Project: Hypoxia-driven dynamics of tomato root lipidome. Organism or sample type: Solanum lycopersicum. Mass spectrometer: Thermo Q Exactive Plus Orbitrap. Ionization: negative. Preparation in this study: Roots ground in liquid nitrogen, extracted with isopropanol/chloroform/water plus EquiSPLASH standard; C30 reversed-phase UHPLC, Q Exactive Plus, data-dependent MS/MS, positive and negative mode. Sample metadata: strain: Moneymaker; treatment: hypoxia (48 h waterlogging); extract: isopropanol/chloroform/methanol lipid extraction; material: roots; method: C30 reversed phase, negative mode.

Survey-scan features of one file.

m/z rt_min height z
113.987 14.69 4.5e5 -
112.980 14.69 1.6e5 -
587.468 14.69 1.5e5 -
112.945 14.71 1.2e5 -
146.922 14.74 9.4e4 -
112.980 14.75 1.5e5 -
112.946 14.79 1.3e5 -
989.642 14.81 1.7e5 1
112.945 14.81 1.4e5 -
113.023 14.83 1.8e5 -
112.980 14.85 1.5e5 -
113.024 14.85 1.1e5 -
113.987 14.86 5.1e5 -
547.362 14.86 3.6e5 1
158.990 14.86 1.0e5 -
173.925 14.86 9.1e4 -
690.508 14.86 6.7e4 1
190.888 14.87 5.8e4 -
593.352 14.87 5.7e4 1
112.945 14.89 1.6e5 -
812.545 14.90 2.8e5 1
257.908 14.90 7.5e4 -
162.892 14.90 7.2e4 -
113.925 14.92 2.6e5 -
114.933 14.92 1.7e5 -
224.880 14.92 9.5e4 -
271.016 14.92 8.0e4 -
258.901 14.93 2.5e5 -
133.922 14.93 2.1e5 1
101.932 14.93 1.4e5 -
219.878 14.93 1.4e5 -
134.893 14.93 1.3e5 -
146.921 14.93 1.0e5 -
259.901 14.93 5.8e4 -
199.850 14.93 5.7e4 -
117.935 14.94 4.3e5 -
118.923 14.94 2.4e5 -
145.930 14.94 1.6e5 -
220.877 14.94 1.4e5 -
216.879 14.94 1.4e5 -
131.914 14.94 1.2e5 1
213.910 14.94 1.1e5 1
210.916 14.94 6.3e4 -
160.892 14.94 5.6e4 -
156.980 14.95 3.2e5 1
142.928 14.95 2.3e5 -
749.534 14.95 2.0e5 1
221.878 14.95 9.4e4 -
218.877 14.95 9.3e4 -
160.917 14.95 9.2e4 -
303.898 14.95 7.7e4 -
336.856 14.95 6.1e4 -
160.934 14.95 6.0e4 -
200.858 14.96 9.3e4 -
134.921 14.96 7.0e4 -
130.928 14.97 1.0e5 -
197.962 14.98 6.3e4 -
112.980 15.00 1.5e5 -
113.987 15.01 5.2e5 -
113.023 15.01 1.8e5 -
792.576 15.05 1.4e5 1
754.539 15.06 1.2e5 1
112.946 15.07 1.4e5 -
112.980 15.07 1.3e5 -
100.932 15.08 4.6e5 -
146.922 15.08 9.6e4 -
112.981 15.10 1.3e5 -
113.022 15.10 7.2e4 -
112.945 15.11 1.3e5 -
113.023 15.14 1.4e5 1
158.990 15.14 8.1e4 -
857.611 15.15 9.8e4 -
112.981 15.17 9.5e4 -
112.946 15.18 8.3e4 -
112.980 15.19 1.3e5 -
856.607 15.20 1.8e5 -
146.922 15.20 1.0e5 -
989.642 15.21 2.0e5 1
652.514 15.21 1.7e5 1
113.023 15.21 1.6e5 -
813.575 15.21 1.2e5 -
584.526 15.21 1.5e5 1
113.987 15.24 4.2e5 -
112.980 15.27 1.6e5 -
113.987 15.28 4.7e5 -
113.024 15.28 1.4e5 -
146.922 15.28 1.0e5 1
127.039 15.28 5.7e4 -
180.972 15.31 1.1e5 -
863.566 15.32 9.5e4 1
158.990 15.36 9.0e4 -
977.642 15.36 6.3e4 1
146.922 15.37 1.0e5 -
705.512 15.37 5.5e4 1
112.980 15.38 1.4e5 -
112.945 15.38 1.3e5 -
112.981 15.38 1.1e5 -
113.925 15.40 1.9e5 -
341.857 15.42 1.0e5 -
261.914 15.42 9.4e4 -
112.980 15.43 1.7e5 -
342.855 15.45 1.3e5 -
294.950 15.45 8.8e4 1
149.936 15.47 3.3e5 -
113.925 15.47 2.6e5 -
113.023 15.47 1.8e5 -
197.962 15.47 9.8e4 -
699.497 15.50 7.4e4 1
844.607 15.51 3.8e5 1
258.901 15.52 3.6e5 -
131.034 15.53 4.7e5 1
117.018 15.53 4.4e5 -
293.176 15.53 3.9e5 1
159.065 15.53 3.5e5 1
128.034 15.53 2.5e5 -
112.980 15.53 2.2e5 -
112.946 15.53 2.1e5 -
112.981 15.53 2.0e5 -
129.018 15.53 1.8e5 -
131.070 15.53 1.7e5 -
145.086 15.53 1.5e5 -
158.990 15.53 1.5e5 -
138.018 15.53 1.4e5 -
112.997 15.53 1.1e5 -
116.034 15.53 1.1e5 -
201.113 15.53 9.5e4 -
162.019 15.53 9.4e4 -
143.034 15.53 8.7e4 -
279.072 15.53 8.5e4 -
475.379 15.53 5.8e4 1
134.893 15.56 2.7e5 -
185.081 15.56 7.8e4 1
134.046 15.56 7.0e4 -
814.606 15.56 6.3e4 1
117.054 15.56 5.9e4 -
113.925 15.57 2.5e5 -
100.924 15.57 1.3e5 1
157.049 15.57 7.7e4 -
113.024 15.58 1.5e5 -
127.039 15.60 6.2e4 -
113.023 15.62 2.0e5 -
956.675 15.63 3.4e5 1
749.534 15.63 2.1e5 1
738.507 15.64 5.7e4 -
113.925 15.65 2.1e5 -
113.024 15.65 1.4e5 -
127.039 15.67 5.4e4 -
930.660 15.71 1.2e5 1
769.558 15.71 1.2e5 1
112.980 15.72 1.6e5 -
116.920 15.73 4.7e5 -
768.555 15.73 2.6e5 -
521.340 15.73 6.9e4 1
158.990 15.74 9.1e4 -
113.023 15.75 1.6e5 -
113.925 15.81 2.9e5 -
117.918 15.81 1.9e5 -
112.980 15.82 1.8e5 -
131.914 15.82 1.3e5 -
158.967 15.82 5.5e4 -
113.023 15.84 2.1e5 -
100.924 15.84 1.8e5 1
138.018 15.84 1.3e5 -
142.928 15.85 3.0e5 -
117.918 15.85 2.0e5 -
130.928 15.86 1.3e5 -
158.990 15.86 1.1e5 -
732.546 15.86 9.7e4 -
101.940 15.86 6.0e4 -
113.925 15.89 3.3e5 -
844.607 15.94 2.4e5 1
112.944 15.95 1.4e5 -
112.981 15.96 1.6e5 -
738.550 15.98 7.3e4 1
113.023 15.99 1.9e5 -
112.980 16.00 1.7e5 -
826.560 16.02 8.7e4 -
113.925 16.04 2.9e5 -
112.946 16.04 1.6e5 -
130.928 16.04 1.2e5 -
666.529 16.04 1.0e5 1
856.607 16.05 2.0e5 1
598.542 16.05 7.2e4 1
794.570 16.06 6.1e4 1
756.555 16.07 1.3e5 1
117.935 16.08 5.2e5 -
149.936 16.08 3.0e5 -
801.574 16.08 1.6e5 1
832.607 16.09 3.1e5 1
113.022 16.09 7.5e4 -
127.039 16.10 5.5e4 -
117.918 16.11 2.3e5 -
112.945 16.11 1.6e5 -
113.925 16.12 3.7e5 -
118.923 16.12 3.2e5 -
142.928 16.15 3.1e5 -
158.990 16.15 9.9e4 -
112.981 16.18 1.4e5 -
113.022 16.18 7.1e4 -
133.922 16.18 3.0e5 -
